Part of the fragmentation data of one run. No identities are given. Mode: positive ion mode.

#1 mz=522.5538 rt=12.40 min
95.032 30
134.933 32
271.168 27
284.133 30
442.057 36
480.243 100
481.242 29
520.009 33
520.288 48
521.038 56

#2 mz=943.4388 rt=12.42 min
226.824 36
265.812 38
466.268 35
570.857 35
584.913 24
628.882 50
664.834 100
665.837 38
666.841 46
667.834 33

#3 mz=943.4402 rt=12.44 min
226.822 43
466.270 29
566.903 20
570.863 21
614.830 20
620.862 22
628.880 24
646.831 29
664.839 100
665.840 53

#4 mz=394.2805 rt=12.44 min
226.824 66
243.803 45
334.162 53
342.301 35
347.046 40
377.046 47
379.073 100
379.375 49
392.105 49
392.409 39

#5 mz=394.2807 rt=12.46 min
122.134 70
158.878 66
226.824 97
264.903 80
327.027 80
351.883 62
378.053 70
379.068 100
380.093 62
391.185 73

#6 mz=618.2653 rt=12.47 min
314.880 96
316.877 36
332.879 100
334.879 26
520.929 67
521.932 26
522.925 22
576.958 58
577.961 28
578.959 31

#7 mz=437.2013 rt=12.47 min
107.904 93
148.942 100
158.876 81
172.028 88
216.812 82
232.845 74
251.017 75
262.996 67
367.789 81
367.930 72

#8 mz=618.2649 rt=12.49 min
314.879 100
316.876 42
332.880 67
334.877 32
520.929 65
521.933 30
522.928 30
576.960 61
577.960 32
578.958 33

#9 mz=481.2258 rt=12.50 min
242.142 27
256.114 32
260.981 27
402.972 23
433.039 23
441.051 100
442.083 26
477.249 23
478.970 26
479.053 24

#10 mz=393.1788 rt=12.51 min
149.016 10
150.142 10
152.136 10
160.956 9
195.062 10
198.027 13
289.040 12
331.205 10
378.155 14
393.179 100

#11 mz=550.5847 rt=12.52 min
217.079 11
226.937 14
298.323 17
464.483 23
465.199 12
492.517 11
503.230 11
508.505 39
509.499 14
550.583 100

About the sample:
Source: Cyanobacteria
MS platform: maXis
Preparation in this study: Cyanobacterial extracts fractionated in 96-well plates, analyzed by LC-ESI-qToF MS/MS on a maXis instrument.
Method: LC-ESI-qToF MS/MS, maXis
Study: Cyanobacteria
